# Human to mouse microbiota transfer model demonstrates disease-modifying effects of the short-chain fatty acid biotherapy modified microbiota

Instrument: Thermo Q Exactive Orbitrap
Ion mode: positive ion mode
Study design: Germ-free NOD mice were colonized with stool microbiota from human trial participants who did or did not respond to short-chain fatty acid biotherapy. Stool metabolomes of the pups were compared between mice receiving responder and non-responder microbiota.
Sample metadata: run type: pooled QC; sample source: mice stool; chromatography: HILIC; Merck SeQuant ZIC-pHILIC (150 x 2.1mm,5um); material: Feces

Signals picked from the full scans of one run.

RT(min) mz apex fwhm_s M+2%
5.60 439.3576 4.9e6 57 -
5.60 228.1598 1.1e6 41 -
5.60 254.1839 1.0e6 29 -
5.62 225.1236 3.2e6 93 -
5.62 453.2349 1.7e6 45 -
5.62 165.0550 1.4e6 70 -
5.62 316.1539 1.1e6 56 -
5.63 216.1235 2.3e6 44 -
5.63 368.1702 1.2e6 22 -
5.65 192.0691 1.3e6 53 -
5.66 201.0764 1.6e6 34 -
5.66 309.1441 1.6e6 35 -
5.66 212.1371 1.5e6 42 -
5.66 166.0867 1.3e6 65 -
5.68 284.1255 1.7e6 12 -
5.68 365.1432 1.3e6 83 -
5.68 183.1133 1.2e6 10 -
5.68 220.0897 1.1e6 25 -
5.69 455.3525 4.2e6 62 -
5.71 224.1034 3.9e6 90 -
5.71 473.3631 3.7e6 72 -
5.71 258.1340 3.4e6 84 -
5.71 267.1342 2.9e6 112 -
5.71 492.3762 1.1e6 64 -
5.71 290.1136 1.0e6 13 -
5.72 273.0861 2.8e6 40 -
5.72 471.3477 2.3e6 46 -
5.72 624.4475 2.0e6 52 -
5.74 226.1190 1.6e6 87 -
5.74 163.1333 1.2e6 28 -
5.75 293.1136 1.1e6 44 -
5.77 491.3734 3.0e6 80 -
5.77 271.1121 1.4e6 30 -
5.77 473.2142 1.2e6 22 -
5.77 475.3778 1.2e6 65 -
5.78 474.3664 1.6e6 44 -
5.78 356.1335 1.1e6 53 -
5.83 459.3822 2.2e6 54 -
5.83 558.4523 1.2e6 27 -
5.83 324.1585 1.2e6 11 -
5.84 508.4004 1.8e6 59 -
5.90 639.3237 1.0e6 25 -
5.94 416.1712 1.4e6 15 -
5.94 168.1135 1.1e6 23 -
5.95 292.1179 2.6e6 86 -
5.95 338.1733 1.0e6 25 -
5.97 240.1236 3.6e6 110 -
5.98 328.1387 1.4e6 53 -
5.98 283.1660 1.4e6 63 -
6.00 231.0870 1.2e6 31 -
6.01 401.2077 5.1e6 23 -
6.03 262.1653 2.8e6 52 -
6.04 171.0657 1.4e6 16 -
6.06 298.1281 2.4e6 111 -
6.06 295.1289 1.6e6 54 -
6.06 402.2110 1.5e6 17 -
6.06 251.1030 1.3e6 26 -
6.06 246.0977 1.2e6 31 -
6.06 301.1193 1.2e6 25 -
6.06 276.0872 1.1e6 87 -
6.06 223.1081 1.0e6 38 -
6.07 242.1138 2.8e6 8 -
6.07 391.2087 2.8e6 21 -
6.07 265.1186 2.1e6 78 -
6.07 228.1234 2.0e6 85 -
6.07 222.1131 1.9e6 14 -
6.07 319.1279 1.4e6 14 -
6.07 325.1393 1.2e6 19 -
6.07 254.1388 1.1e6 78 -
6.09 296.1128 2.8e6 105 -
6.09 320.1118 2.0e6 12 -
6.09 425.1921 1.9e6 33 -
6.09 202.1079 1.8e6 86 -
6.09 282.0970 1.8e6 60 -
6.09 252.0870 1.8e6 118 -
6.09 240.0693 1.7e6 12 -
6.09 144.1022 1.7e6 22 -
6.09 148.0971 1.6e6 10 -
6.09 249.1258 1.2e6 14 -
6.09 324.1075 1.1e6 48 -
6.10 380.1339 5.5e6 15 -
6.10 281.1499 3.4e6 55 -
6.10 400.1387 3.3e6 20 -
6.10 195.1232 2.7e6 8 -
6.10 280.1174 2.7e6 83 -
6.10 239.1393 2.4e6 27 -
6.10 210.0767 2.0e6 25 -
6.10 260.1134 1.7e6 67 -
6.10 368.1340 1.6e6 24 -
6.10 258.0975 1.2e6 28 -
6.10 358.1495 1.1e6 18 -
6.10 332.1133 1.1e6 39 -
6.10 199.0607 1.1e6 60 -
6.10 268.0817 1.1e6 44 -
6.10 290.1018 1.0e6 20 -
6.12 255.0857 5.1e6 71 -
6.12 241.0711 3.5e6 29 -
6.12 308.1120 1.7e6 37 -
6.12 262.1077 1.6e6 55 -
6.12 296.1487 1.5e6 28 -
6.12 286.1279 1.3e6 44 -
6.12 298.1459 1.3e6 19 -
6.12 168.0659 1.1e6 87 -
6.12 389.1707 1.0e6 22 -
6.12 376.1393 1.0e6 23 -
6.12 381.1175 1.0e6 18 -
6.13 282.1328 2.3e6 87 -
6.13 294.1326 2.3e6 36 -
6.13 190.1079 2.1e6 35 -
6.13 231.1343 1.9e6 50 -
6.13 337.1401 1.7e6 14 -
6.13 369.1666 1.3e6 18 -
6.13 144.0658 1.2e6 69 -
6.13 273.0753 1.2e6 14 -
6.15 283.1416 3.6e6 63 -
6.15 196.0974 3.0e6 60 -
6.15 130.0865 2.2e6 36 -
6.15 284.1122 2.0e6 104 -
6.15 184.0974 1.9e6 74 -
6.15 253.1185 1.7e6 55 -
6.15 194.0818 1.6e6 57 -
6.15 265.0975 1.3e6 22 -
6.15 322.1443 1.1e6 36 -
6.15 230.1390 1.1e6 20 -
6.15 305.1497 1.0e6 20 -
6.16 309.0867 5.0e6 69 -
6.16 352.1382 4.0e6 34 -
6.16 266.1025 2.8e6 107 -
6.16 116.0708 1.9e6 47 -
6.16 152.0710 1.5e6 51 -
6.16 325.1548 1.3e6 39 -
6.16 314.1589 1.3e6 16 -
6.18 227.1028 4.8e6 74 -
6.18 238.1080 2.4e6 85 -
6.18 325.0920 2.2e6 76 -
6.18 140.0709 1.8e6 87 -
6.18 250.1078 1.4e6 75 -
6.18 180.0660 1.3e6 87 -
6.18 111.0443 1.2e6 115 -
6.18 273.1452 1.1e6 34 -
6.19 342.1541 3.7e6 32 -
6.19 310.1284 3.5e6 108 -
6.19 233.1499 3.4e6 68 -
6.19 324.1428 3.3e6 25 -
6.19 354.1544 1.7e6 59 -
6.19 229.1186 1.6e6 56 -
6.19 291.1339 1.1e6 50 -
6.21 235.1081 3.8e6 57 -
6.21 186.0766 3.0e6 98 -
6.21 281.0917 2.8e6 46 -
6.21 224.0922 2.1e6 97 -
6.21 312.1436 2.0e6 40 -
6.21 271.1292 2.0e6 15 -
6.21 314.1230 1.6e6 53 -
6.21 300.1439 1.5e6 64 -
6.21 264.0869 1.4e6 74 -
6.21 304.1389 1.4e6 19 -
6.22 269.1130 2.2e6 19 -
6.22 198.0767 1.8e6 53 -
6.22 380.1721 1.0e6 25 -
6.24 244.1184 2.5e6 109 -
6.24 237.0872 1.2e6 25 -
6.25 254.1503 4.8e6 22 -
6.25 286.1417 2.8e6 54 -
6.25 232.1184 1.7e6 64 -
6.25 260.1610 1.5e6 42 -
6.25 104.0708 1.1e6 30 -
6.27 312.1078 5.3e6 109 -
6.27 243.0870 4.2e6 58 -
6.27 158.0816 3.6e6 78 -
6.27 294.0972 3.3e6 97 -
6.27 169.0976 3.1e6 95 -
6.27 141.1138 1.5e6 35 -
6.27 186.1131 1.4e6 26 -
6.27 315.1557 1.3e6 85 -
6.27 183.0657 1.1e6 65 -
6.27 206.1027 1.1e6 35 -
6.28 222.0767 2.3e6 104 -
6.28 255.1339 1.9e6 95 -
6.28 326.1232 1.9e6 60 -
6.28 156.0658 1.7e6 71 -
6.28 228.0871 1.6e6 77 -
6.28 218.0928 1.3e6 66 -
6.28 408.1665 1.2e6 36 -
6.28 207.0658 1.2e6 72 -
6.28 473.2138 1.1e6 24 -
6.28 100.0823 1.0e6 4 -
6.30 340.1384 2.2e6 53 -
6.33 441.1883 1.0e6 10 -
6.34 248.0924 2.5e6 84 -
6.34 241.1183 1.5e6 98 -
6.34 256.1298 1.0e6 89 -
6.39 326.1589 2.1e6 75 -
6.42 285.1575 2.0e6 64 -
6.45 564.1410 1.0e6 16 -
6.54 440.2779 2.5e6 37 -
6.56 195.1233 1.2e6 12 -
6.63 212.1041 1.4e6 62 -
6.65 134.0814 2.7e6 70 -
6.65 271.1291 2.0e6 5 -
6.66 285.0760 2.6e6 21 -
6.69 271.1122 1.1e6 24 -
6.74 563.1377 4.4e6 20 -
6.74 235.0605 2.5e6 31 -
6.74 225.0764 2.4e6 57 -
6.74 271.1058 1.1e6 12 -
6.75 309.0376 2.8e6 54 -
6.75 174.0765 2.2e6 90 -
6.75 151.0968 1.7e6 47 -
6.75 248.1140 1.7e6 90 -
6.82 118.0864 2.4e6 92 -
6.82 370.1494 1.9e6 58 -
6.83 130.1593 1.1e6 97 -
6.86 100.0826 1.1e6 19 -
6.91 334.0900 1.2e6 59 -
6.95 100.0692 1.1e6 23 -
7.00 155.0818 3.2e6 73 -
7.00 295.0803 1.1e6 79 -
7.01 124.0396 1.4e6 50 -
7.11 124.0589 2.5e6 51 -
7.11 276.1960 1.7e6 58 -
7.18 452.3222 1.7e6 63 -
7.23 586.3417 1.1e6 29 -
7.43 146.9807 1.6e6 16 -
7.44 144.9825 3.7e6 19 -
7.47 630.2980 4.0e6 7 14
7.49 362.2541 3.5e6 5 -
7.49 291.1958 1.1e6 8 -
7.50 309.2066 1.7e6 6 -
7.52 239.1395 4.1e6 11 -
7.52 217.1552 2.9e6 7 -
7.52 568.3411 1.6e6 9 -
7.53 524.3719 3.2e6 8 -
7.53 245.1865 2.6e6 8 -
7.53 611.2674 1.7e6 13 -
7.53 325.1548 1.1e6 8 -
7.55 400.1394 4.4e6 7 -
7.55 520.3393 3.4e6 5 -
7.55 522.3558 3.2e6 6 -
7.55 355.1865 2.5e6 12 -
7.55 238.0716 2.5e6 12 -
7.55 300.2902 1.1e6 6 -
7.56 350.1553 2.2e6 7 -
7.56 363.1557 2.0e6 27 -
7.56 261.1451 1.6e6 54 -
7.56 482.3613 1.6e6 5 -
7.56 378.1551 1.4e6 9 -
7.56 263.1032 1.3e6 5 -
7.58 302.3060 5.5e6 7 -
7.58 281.0925 4.1e6 7 -
7.58 473.2138 3.1e6 5 -
7.58 321.1446 2.6e6 8 -
7.58 336.1445 2.1e6 10 -
7.58 353.1708 2.1e6 28 -
7.58 304.1184 2.1e6 7 -
7.58 701.4944 2.1e6 6 -
7.58 478.2939 2.0e6 5 -
7.58 369.1670 1.9e6 7 -
7.58 396.1658 1.9e6 16 -
7.58 365.1717 1.9e6 10 -
7.58 350.1736 1.7e6 13 -
7.58 480.3096 1.6e6 7 -
7.58 372.1655 1.5e6 14 -
7.58 396.1291 1.3e6 53 -
7.58 316.3216 1.2e6 5 -
7.59 326.1587 5.2e6 5 -
7.59 352.1393 5.0e6 6 -
7.59 354.1546 4.6e6 6 -
7.59 401.2083 4.5e6 5 -
7.59 243.0868 4.2e6 14 -
7.59 298.0972 4.1e6 5 -
7.59 340.1381 4.1e6 17 -
7.59 168.1136 3.8e6 4 -
7.59 279.1345 3.8e6 28 -
7.59 397.1138 3.5e6 6 -
7.59 208.0976 3.5e6 9 -
7.59 364.1395 3.2e6 7 -
7.59 308.1121 3.0e6 14 -
7.59 307.1660 2.9e6 7 -
7.59 268.1306 2.8e6 5 -
7.59 306.1337 2.7e6 5 -
7.59 287.1397 2.7e6 5 -
7.59 290.1392 2.6e6 6 -
7.59 338.1608 2.5e6 5 -
7.59 254.1504 2.5e6 6 -
7.59 368.1696 2.5e6 5 -
7.59 361.1405 2.4e6 11 -
7.59 408.1660 2.3e6 8 -
7.59 384.1656 2.3e6 7 -
7.59 314.1596 2.3e6 33 -
7.59 358.1493 2.3e6 36 -
7.59 378.1189 2.2e6 8 -
7.59 316.2852 2.1e6 9 -
7.59 338.1230 2.1e6 44 -
7.59 348.1449 2.0e6 7 -
7.59 234.1514 1.9e6 7 -
7.59 308.2590 1.8e6 6 -
7.59 301.1192 1.8e6 10 -
7.59 395.1823 1.8e6 8 -
7.59 291.1337 1.6e6 7 -
7.59 326.2085 1.6e6 14 -
7.59 293.1134 1.6e6 43 -
7.59 349.1755 1.6e6 10 -
7.59 428.3005 1.6e6 7 -
7.59 232.0975 1.5e6 6 -
7.59 304.1881 1.5e6 10 -
7.59 302.1037 1.5e6 11 -
7.59 316.1183 1.5e6 6 -
7.59 251.1395 1.5e6 8 -
7.59 124.0760 1.4e6 5 -
7.59 339.1923 1.4e6 6 -
7.59 317.1512 1.2e6 11 -
7.59 438.1757 1.2e6 6 -
7.59 351.1922 1.2e6 5 -
7.59 227.0923 1.1e6 9 -
7.61 210.1132 5.7e6 9 -
7.61 237.1240 5.7e6 7 -
7.61 231.1708 5.4e6 4 -
7.61 248.1145 5.1e6 5 -
7.61 295.1654 5.1e6 14 -
7.61 224.1287 4.8e6 6 -
7.61 206.1183 4.7e6 4 -
7.61 593.3337 4.6e6 5 -
7.61 639.3244 4.6e6 12 -
7.61 336.2541 4.5e6 4 -
7.61 155.0819 4.3e6 5 -
7.61 266.1244 4.2e6 5 -
7.61 468.3074 4.1e6 5 -
7.61 184.1087 4.1e6 5 -
7.61 263.1395 4.1e6 11 -
7.61 533.3277 3.8e6 7 -
7.61 338.1366 3.8e6 4 -
7.61 323.1602 3.7e6 10 -
7.61 326.2695 3.6e6 5 -
7.61 226.1193 3.5e6 21 -
7.61 323.1240 3.4e6 6 -
7.61 280.1179 3.4e6 13 -
7.61 296.1487 3.3e6 8 -
7.61 220.0979 3.3e6 13 -
7.61 325.1759 3.3e6 8 -
7.61 154.0872 3.2e6 6 -
7.61 196.1340 3.1e6 5 -
7.61 317.1135 3.0e6 14 -
7.61 262.1078 3.0e6 8 -
7.61 334.2383 3.0e6 6 -
7.61 208.1340 2.9e6 5 -
7.61 335.1621 2.9e6 11 -
7.61 212.1286 2.9e6 5 -
7.61 211.1082 2.8e6 19 -
7.61 362.1235 2.8e6 31 -
7.61 198.1132 2.7e6 5 -
7.61 595.3501 2.6e6 5 -
7.61 321.2177 2.5e6 11 -
7.61 250.1443 2.5e6 5 -
7.61 452.3142 2.4e6 9 -
7.61 368.1336 2.4e6 14 -
7.61 366.1542 2.3e6 7 -
7.61 153.0663 2.3e6 8 -
7.61 333.1450 2.3e6 7 -
7.61 258.1460 2.3e6 11 -
7.61 283.1289 2.3e6 13 -
7.61 277.1186 2.3e6 7 -
7.61 243.0983 2.3e6 7 -
7.61 350.1234 2.3e6 6 -
7.61 246.1130 2.3e6 6 -
7.61 140.0710 2.3e6 36 -
7.61 460.2904 2.2e6 6 -
7.61 278.1394 2.2e6 9 -
7.61 379.1506 2.1e6 17 -
7.61 234.1133 2.1e6 7 -
7.61 293.1502 2.0e6 6 -
7.61 308.1494 2.0e6 8 -
7.61 330.2643 2.0e6 5 -
7.61 334.1294 2.0e6 8 -
7.61 414.3221 2.0e6 4 -
7.61 218.1393 1.9e6 14 -
7.61 350.2086 1.9e6 7 -
7.61 352.1889 1.8e6 18 -
7.61 266.1393 1.8e6 20 -
7.61 479.2138 1.8e6 7 -
7.61 298.1429 1.8e6 14 -
7.61 242.1392 1.8e6 13 -
7.61 188.1288 1.7e6 10 -
7.61 209.0926 1.6e6 54 -
7.61 280.1546 1.5e6 8 -
7.61 336.2290 1.5e6 6 -
7.61 434.2579 1.5e6 7 -
7.61 392.2147 1.5e6 9 -
7.61 275.1610 1.5e6 9 -
7.61 432.2427 1.5e6 10 -
7.61 477.1450 1.5e6 8 -
7.61 406.1496 1.5e6 8 -
7.61 332.1988 1.4e6 6 -
7.61 377.1351 1.4e6 13 -
7.61 287.1976 1.3e6 5 -
7.61 204.1600 1.3e6 5 -
7.61 133.1016 1.2e6 9 -
7.61 320.1629 1.2e6 6 -
7.61 318.1541 1.1e6 7 -
7.61 362.2080 1.1e6 10 -
